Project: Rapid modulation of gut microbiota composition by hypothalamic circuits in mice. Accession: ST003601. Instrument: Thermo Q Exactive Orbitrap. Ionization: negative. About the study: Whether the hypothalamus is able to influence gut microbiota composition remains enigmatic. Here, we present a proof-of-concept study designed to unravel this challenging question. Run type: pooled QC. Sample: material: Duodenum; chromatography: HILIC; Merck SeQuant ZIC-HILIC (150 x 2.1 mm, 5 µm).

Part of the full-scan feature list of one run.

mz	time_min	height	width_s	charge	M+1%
159.8463	0.29	3.9e4	35	-	-
70.9462	0.35	5.5e4	36	-	-
132.9556	0.40	2.9e4	26	-	-
91.0208	0.40	2.9e4	36	-	-
102.9579	0.46	1.4e5	39	-	-
108.9032	0.46	7.0e4	43	-	-
118.9320	0.46	4.1e4	45	-	-
194.9245	0.46	3.5e4	23	-	-
90.9859	0.46	2.7e4	26	-	-
145.0168	0.46	2.0e4	29	-	-
80.9753	0.51	7.0e5	66	-	-
92.9287	0.51	2.7e5	39	-	-
94.9259	0.51	2.2e5	39	-	-
130.9585	0.51	1.0e5	39	-	-
191.8595	0.51	8.6e4	43	-	-
84.0097	0.51	8.5e4	60	-	-
162.8435	0.51	8.4e4	46	-	-
220.9628	0.51	6.8e4	43	-	-
330.9189	0.51	6.2e4	39	-	-
104.9550	0.51	5.5e4	39	-	-
208.9350	0.51	4.9e4	45	-	-
122.0260	0.51	2.8e4	36	-	-
98.0257	0.51	2.4e4	33	-	-
137.9063	0.51	2.3e4	23	-	-
178.0117	0.51	2.2e4	33	-	-
121.0420	0.51	2.1e4	29	-	-
126.9372	0.57	8.5e5	43	-	-
91.0072	0.57	5.2e5	39	-	-
135.9221	0.57	3.0e5	39	-	-
204.9249	0.57	2.0e5	38	-	-
137.9191	0.57	1.1e5	39	-	-
128.9609	0.57	1.0e5	43	-	-
182.9231	0.57	8.3e4	48	-	-
177.9069	0.57	6.8e4	38	-	-
179.9037	0.57	6.6e4	38	-	-
110.9004	0.57	5.7e4	39	-	-
137.0005	0.57	5.4e4	23	-	-
91.9911	0.57	2.4e4	29	-	-
125.9301	0.62	3.8e5	13	-	-
221.9032	0.62	1.8e5	46	-	-
158.8478	0.62	5.4e4	46	-	-
61.9900	0.62	4.9e4	29	-	-
160.8981	0.62	3.8e4	43	-	-
144.9269	0.62	3.7e4	20	-	-
105.0205	0.62	2.3e4	29	-	-
187.0986	0.62	2.0e4	33	-	-
160.8431	0.67	7.2e5	46	-	-
223.9005	0.67	5.9e4	45	-	-
138.8614	0.67	4.4e4	48	-	-
132.9930	0.73	6.2e5	20	-	-
182.9826	0.73	3.1e5	23	-	-
106.0421	0.73	1.3e5	10	-	-
136.9926	0.73	7.7e4	33	-	-
136.0528	0.73	5.0e4	33	-	-
201.8025	0.73	4.3e4	20	-	-
165.9070	0.73	3.4e4	48	-	-
122.9771	0.73	2.5e4	23	-	-
142.8978	0.73	2.3e4	36	-	-
405.1951	0.79	2.6e5	10	-	-
333.1710	0.79	1.5e5	43	-	-
309.1738	0.84	7.5e5	17	-	-
347.1869	0.90	1.1e5	20	-	-
389.2007	0.95	8.2e5	10	-	-
391.1789	0.95	5.5e5	17	-	-
377.1981	0.95	4.9e5	13	1	19
375.1851	0.95	4.4e5	13	-	-
375.2758	0.95	2.9e5	10	-	-
363.1818	0.95	2.8e5	13	-	-
407.2112	0.95	2.5e5	10	-	-
379.2134	0.95	1.6e5	14	-	-
349.1662	0.95	1.3e5	20	-	-
435.2066	0.95	6.9e4	13	-	-
531.2980	0.95	4.8e4	23	-	-
79.9552	0.95	4.7e4	20	-	-
349.2413	1.01	5.4e5	14	-	-
66.0097	1.01	3.4e5	10	-	-
158.9921	1.01	2.0e5	23	-	-
395.2080	1.01	1.8e5	39	-	-
244.9855	1.01	1.4e5	132	-	-
112.9826	1.01	1.4e5	23	-	-
79.9564	1.01	1.0e5	20	-	-
84.9912	1.07	4.4e5	13	-	-
515.2661	1.07	3.7e5	13	-	-
135.9722	1.07	3.7e5	13	-	-
124.5755	1.07	1.8e5	10	-	-
323.1283	1.07	1.3e5	10	-	-
278.1260	1.07	8.3e4	13	-	-
344.9794	1.07	7.3e4	115	-	-
331.1222	1.12	7.6e5	10	-	-
313.0992	1.12	2.7e5	26	-	-
278.1067	1.12	1.9e5	13	-	-
315.0963	1.12	9.8e4	26	-	-
484.2736	1.12	7.2e4	13	-	-
137.0369	1.12	3.4e4	13	-	-
315.1272	1.18	6.5e5	13	-	-
141.9249	1.18	6.3e5	10	-	-
257.1759	1.18	4.8e5	17	-	-
138.0209	1.18	4.7e5	17	-	-
121.0057	1.18	3.4e5	13	-	-
61.9863	1.18	3.1e5	23	-	-
185.0827	1.18	2.9e5	17	-	-
132.0501	1.18	1.7e5	13	-	-
118.0173	1.18	1.5e5	26	-	-
109.0420	1.18	1.2e5	13	-	-
280.0606	1.18	1.1e5	13	-	-
136.0528	1.18	6.5e4	20	-	-
148.0450	1.23	4.5e5	13	-	-
281.0989	1.23	4.2e5	13	-	-
253.1809	1.23	3.5e5	13	-	-
383.3532	1.23	3.1e5	13	-	-
381.3375	1.23	2.9e5	13	-	-
171.0674	1.23	2.7e5	29	-	-
63.9926	1.23	7.4e4	16	-	-
140.0114	1.23	5.8e4	33	-	-
61.9899	1.23	5.7e4	13	-	-
166.9947	1.29	8.5e5	23	-	-
201.1139	1.29	6.8e5	10	-	-
271.2275	1.29	6.6e5	13	-	-
210.9840	1.29	5.3e5	20	-	-
134.0008	1.29	4.5e5	20	-	-
329.2334	1.29	4.0e5	10	-	-
436.2552	1.29	3.2e5	10	-	-
227.1292	1.29	3.0e5	16	-	-
355.3219	1.29	2.9e5	13	-	-
327.2905	1.29	2.3e5	13	-	-
126.9303	1.29	1.6e5	13	-	-
517.2822	1.29	1.3e5	13	-	-
379.1763	1.29	1.0e5	33	-	-
110.9771	1.29	8.0e4	13	-	-
168.9821	1.29	4.4e4	16	-	-
143.0361	1.34	8.2e5	16	-	-
285.1704	1.34	7.9e5	10	-	-
287.0356	1.34	7.0e5	13	-	-
127.0414	1.34	6.4e5	20	-	-
377.1582	1.34	5.4e5	16	-	-
137.0255	1.34	5.0e5	16	-	-
185.1190	1.34	4.9e5	10	-	-
387.2387	1.34	3.5e5	13	-	-
371.2441	1.34	2.7e5	13	-	-
159.0673	1.34	2.6e5	33	-	-
349.2023	1.34	2.6e5	13	-	-
126.9063	1.34	2.3e5	30	-	-
367.2130	1.34	1.9e5	16	-	-
495.3324	1.34	1.8e5	13	-	-
348.1665	1.34	1.6e5	10	-	-
347.1863	1.34	1.3e5	29	-	-
269.1395	1.34	1.2e5	16	-	-
90.9817	1.34	1.1e5	43	-	-
383.2077	1.34	1.1e5	36	-	-
193.0519	1.34	1.1e5	13	-	-
149.0469	1.34	9.8e4	16	-	-
241.1447	1.34	6.9e4	13	-	-
353.2335	1.34	6.8e4	10	-	-
375.2754	1.40	9.0e5	16	-	-
161.0830	1.40	6.6e5	13	-	-
91.0017	1.40	5.7e5	43	-	-
134.8959	1.40	5.2e5	16	-	-
389.2547	1.40	5.1e5	13	-	-
283.1549	1.40	4.9e5	10	-	-
115.9220	1.40	3.9e5	20	-	-
214.1091	1.40	3.7e5	23	-	-
173.0828	1.40	2.9e5	29	-	-
128.9300	1.40	2.3e5	13	-	-
145.9248	1.40	2.2e5	16	-	-
94.0054	1.40	1.8e5	20	-	-
91.0085	1.40	1.6e5	13	-	-
191.0104	1.40	1.5e5	33	-	-
91.0004	1.45	2.1e5	49	-	-
151.0411	1.45	1.2e5	19	-	-
165.0315	1.45	9.4e4	157	-	-
138.8614	1.45	3.9e4	33	-	-
432.2218	1.50	7.1e5	16	-	-
375.1850	1.50	5.7e5	10	-	-
142.0521	1.50	5.3e5	10	-	-
176.0395	1.50	5.1e5	13	-	-
138.9719	1.50	4.7e5	16	-	-
79.9568	1.50	4.7e5	16	-	-
277.1224	1.50	4.4e5	13	-	-
403.2350	1.50	4.2e5	13	-	-
116.9085	1.50	3.7e5	19	-	-
118.9053	1.50	3.6e5	13	-	-
80.9630	1.50	3.5e5	19	-	-
311.1684	1.50	3.2e5	13	-	-
391.1789	1.50	2.3e5	13	-	-
263.0593	1.50	2.1e5	13	-	-
399.2034	1.50	1.7e5	26	-	-
163.0412	1.50	1.5e5	19	-	-
187.0621	1.50	1.5e5	26	-	-
79.9552	1.50	1.3e5	39	-	-
309.1019	1.50	1.3e5	26	-	-
393.1948	1.56	4.7e5	16	-	-
416.2114	1.56	3.9e5	16	-	-
175.0621	1.56	3.5e5	16	-	-
449.2220	1.56	3.1e5	10	-	-
583.2947	1.56	2.8e5	13	1	41
173.0465	1.56	2.3e5	23	-	-
235.0649	1.56	1.3e5	23	-	-
192.9818	1.56	1.1e5	23	-	-
128.9343	1.61	8.3e5	56	-	-
87.0094	1.61	7.8e5	43	-	-
353.0339	1.61	4.7e5	16	-	-
162.9835	1.61	3.9e5	173	-	-
340.2244	1.61	3.6e5	16	-	-
404.0449	1.61	2.5e5	20	-	-
194.9894	1.61	2.0e5	115	-	-
75.0089	1.61	1.9e5	26	-	-
189.9503	1.61	1.8e5	20	-	-
186.0465	1.61	1.4e5	13	-	-
423.2753	1.61	9.1e4	33	-	-
397.2239	1.61	8.9e4	23	-	-
212.9798	1.61	6.4e4	39	-	-
203.0562	1.61	5.8e4	16	-	-
385.1869	1.67	6.3e5	13	-	-
260.0231	1.67	6.1e5	13	-	-
263.0405	1.67	5.8e5	10	-	-
261.0071	1.67	5.3e5	16	-	-
401.2184	1.67	4.8e5	26	-	-
175.0034	1.67	1.2e5	59	-	-
471.2422	1.67	1.0e5	13	-	-
122.0261	1.67	4.5e4	56	-	-
332.0962	1.72	7.7e5	10	-	-
152.9970	1.72	3.4e5	13	-	-
388.1798	1.72	2.9e5	17	-	-
174.0780	1.72	2.2e5	23	-	-
139.0082	1.72	2.0e5	13	-	-
89.0035	1.72	1.1e5	26	-	-
91.0101	1.72	8.6e4	20	-	-
91.0134	1.72	4.5e4	20	-	-
133.0518	1.78	6.5e5	17	-	-
187.0256	1.78	6.4e5	10	-	-
188.0936	1.78	5.7e5	13	-	-
243.9681	1.78	4.4e5	26	-	-
275.0230	1.78	3.7e5	17	-	-
379.2126	1.78	3.4e5	13	-	-
492.2781	1.78	2.5e5	17	-	-
84.0096	1.78	2.1e5	10	-	-
144.9609	1.78	1.9e5	20	-	-
279.0001	1.78	1.8e5	10	-	-
189.0777	1.78	1.6e5	10	-	-
183.0052	1.78	9.7e4	46	-	-
411.2026	1.78	8.5e4	46	-	-
462.2858	1.83	8.7e5	10	-	-
159.0309	1.83	8.3e5	17	-	-
71.0139	1.83	5.1e5	13	-	-
182.9978	1.83	2.8e5	10	-	-
142.9996	1.83	1.6e5	20	-	-
127.0046	1.83	1.4e5	20	-	-
639.4116	1.83	1.2e5	13	-	-
517.2829	1.83	7.4e4	26	-	-
366.1017	1.89	7.5e5	13	-	-
389.0909	1.89	6.0e5	13	-	-
413.1816	1.89	5.4e5	13	-	-
480.2782	1.89	5.0e5	13	1	34
629.3343	1.89	4.3e5	13	-	-
317.0336	1.89	3.3e5	13	-	-
545.2774	1.89	3.0e5	16	-	-
251.0594	1.89	2.7e5	43	-	-
239.0617	1.89	2.4e5	16	-	-
527.2672	1.89	2.3e5	36	-	-
499.2722	1.89	2.2e5	13	-	-
543.2618	1.89	2.2e5	13	-	-
418.2265	1.89	2.2e5	23	1	41
417.2132	1.89	1.8e5	13	-	-
467.2294	1.89	7.6e4	20	-	-
276.0910	1.89	5.1e4	17	-	-
399.0390	1.94	7.8e5	13	-	-
175.0256	1.94	7.3e5	16	-	-
231.0122	1.94	4.0e5	10	-	-
360.1484	1.94	3.6e5	16	1	19
350.1068	1.94	3.4e5	13	-	-
540.2994	1.94	1.1e5	16	-	-
106.0057	1.94	7.7e4	20	-	-
409.1887	1.94	5.8e4	16	-	-
180.8798	2.00	6.8e5	16	-	-
385.1867	2.00	4.9e5	16	-	-
367.0867	2.00	4.6e5	16	-	-
223.0093	2.00	1.8e5	16	-	-
390.1593	2.00	1.5e5	23	-	-
476.2475	2.00	1.5e5	23	-	-
210.9836	2.05	8.8e5	13	-	-
385.0201	2.05	7.6e5	10	-	-
235.0648	2.05	6.2e5	10	-	-
478.3171	2.05	5.0e5	20	1	34
291.0357	2.05	4.5e5	13	-	-
888.6804	2.05	3.5e5	13	1	46
83.0142	2.05	3.3e5	10	-	-
401.2184	2.05	3.1e5	26	-	-
427.2565	2.05	2.9e5	20	-	-
117.0571	2.05	2.7e5	53	-	-
469.2806	2.05	2.0e5	36	-	-
101.0255	2.05	1.6e5	33	-	-
73.9708	2.05	1.2e5	40	-	-
68.9938	2.05	6.2e4	43	-	-
334.9756	2.11	8.0e5	13	-	-
442.2304	2.11	3.8e5	13	-	-
74.0248	2.11	3.2e5	10	-	-
383.1712	2.11	2.5e5	13	-	-
525.2523	2.11	1.9e5	13	-	-
378.1597	2.11	1.6e5	20	-	-
834.6320	2.11	1.4e5	17	-	-
862.6645	2.11	1.3e5	17	-	-
183.0050	2.11	9.2e4	13	-	-
259.0043	2.11	8.1e4	17	-	-
532.2436	2.16	8.7e5	13	-	-
289.0862	2.16	7.2e5	10	-	-
188.9505	2.16	5.8e5	40	-	-
229.9529	2.16	1.2e5	20	-	-
401.1850	2.16	4.2e4	26	-	-
224.0569	2.21	5.2e5	10	-	-
464.3017	2.21	5.0e5	20	-	-
631.3503	2.21	5.0e5	20	1	27
841.5064	2.21	2.9e5	13	-	-
277.0864	2.21	1.8e5	10	-	-
144.9610	2.21	7.4e4	53	-	-
491.2284	2.27	8.8e5	13	-	-
181.0516	2.27	8.3e5	13	-	-
349.0026	2.27	6.4e5	17	-	-
203.9978	2.27	4.3e5	10	-	-
330.1673	2.27	3.1e5	13	-	-
529.2836	2.27	3.0e5	20	-	-
549.2699	2.27	3.0e5	10	-	-
442.1908	2.27	2.3e5	13	-	-
279.9954	2.27	1.5e5	13	-	-
645.3294	2.27	1.4e5	20	-	-
291.0001	2.27	1.1e5	13	-	-
397.2459	2.27	9.7e4	27	-	-
399.1665	2.27	9.4e4	20	-	-
191.9948	2.27	6.6e4	128	-	-
319.1399	2.33	8.4e5	13	-	-
253.0177	2.33	7.1e5	13	-	-
381.2284	2.33	3.9e5	17	1	21
275.0705	2.33	3.7e5	10	-	-
229.1196	2.33	3.3e5	10	-	-
202.0728	2.33	3.1e5	13	-	-
249.0076	2.33	3.0e5	13	-	-
356.1539	2.33	2.6e5	20	-	-
229.0540	2.33	2.5e5	13	-	-
515.3046	2.33	1.8e5	23	1	32
531.2989	2.33	1.6e5	27	-	-
173.0464	2.33	1.4e5	13	-	-
209.0132	2.33	1.3e5	13	-	-
427.2338	2.33	1.1e5	23	-	-
411.2618	2.33	1.1e5	10	-	-
166.0156	2.33	1.1e5	72	-	-
248.0234	2.33	8.4e4	17	-	-
130.9937	2.33	6.5e4	65	-	-
140.9874	2.33	5.3e4	76	-	-
388.1801	2.38	8.8e5	17	1	24
214.9296	2.38	7.4e5	10	-	-
146.0471	2.38	6.5e5	10	-	-
178.0003	2.38	5.2e5	13	-	-
503.2131	2.38	4.5e5	13	-	-
793.5046	2.38	4.0e5	16	1	50
390.1957	2.38	4.0e5	23	-	-
347.1349	2.38	3.8e5	13	-	-
242.9470	2.38	3.2e5	13	-	-
374.1281	2.38	3.0e5	13	-	-
150.9815	2.38	2.9e5	10	-	-
295.0495	2.38	2.9e5	13	-	-
298.9997	2.38	2.8e5	13	-	-
244.9439	2.38	2.7e5	13	-	-
450.1979	2.38	2.3e5	20	-	-
362.1641	2.38	2.2e5	13	-	-
795.5187	2.38	2.0e5	13	-	-
815.4877	2.38	1.7e5	13	-	-
183.0052	2.38	1.6e5	30	-	-
245.1143	2.38	1.5e5	30	-	-
497.2397	2.38	1.5e5	20	-	-
425.1817	2.38	1.4e5	23	-	-
177.0415	2.38	1.4e5	30	-	-
439.0703	2.38	1.4e5	20	-	-
374.1645	2.38	1.4e5	30	-	-
169.0153	2.38	1.2e5	13	-	-
140.0366	2.38	7.9e4	115	-	-
399.2755	2.38	7.8e4	95	-	-
162.8952	2.38	7.3e4	46	-	-
212.9799	2.38	6.9e4	62	-	-
110.0009	2.38	6.3e4	238	-	-
137.0005	2.38	5.3e4	56	-	-
109.0419	2.38	4.5e4	62	-	-
179.0359	2.44	6.3e5	10	-	-
540.3357	2.44	4.7e5	23	1	43
463.1545	2.44	3.5e5	17	-	-
182.9814	2.44	3.0e5	52	-	-
495.2232	2.44	2.7e5	13	-	-
376.1801	2.44	2.5e5	30	-	-
417.2135	2.44	2.3e5	13	-	-
223.0576	2.44	2.2e5	13	-	-
403.1546	2.44	1.6e5	13	-	-
373.1510	2.44	1.3e5	13	-	-
423.1798	2.44	1.2e5	20	-	-
432.2068	2.44	9.8e4	26	-	-
160.8981	2.44	6.9e4	53	-	-
156.0063	2.44	5.8e4	62	-	-
885.5524	2.44	5.2e4	30	-	-
203.0205	2.49	8.1e5	17	-	-
334.1331	2.49	6.6e5	20	-	-
134.8662	2.49	4.7e5	53	-	-
357.1781	2.49	2.0e5	17	-	-
445.2079	2.49	1.8e5	13	-	-
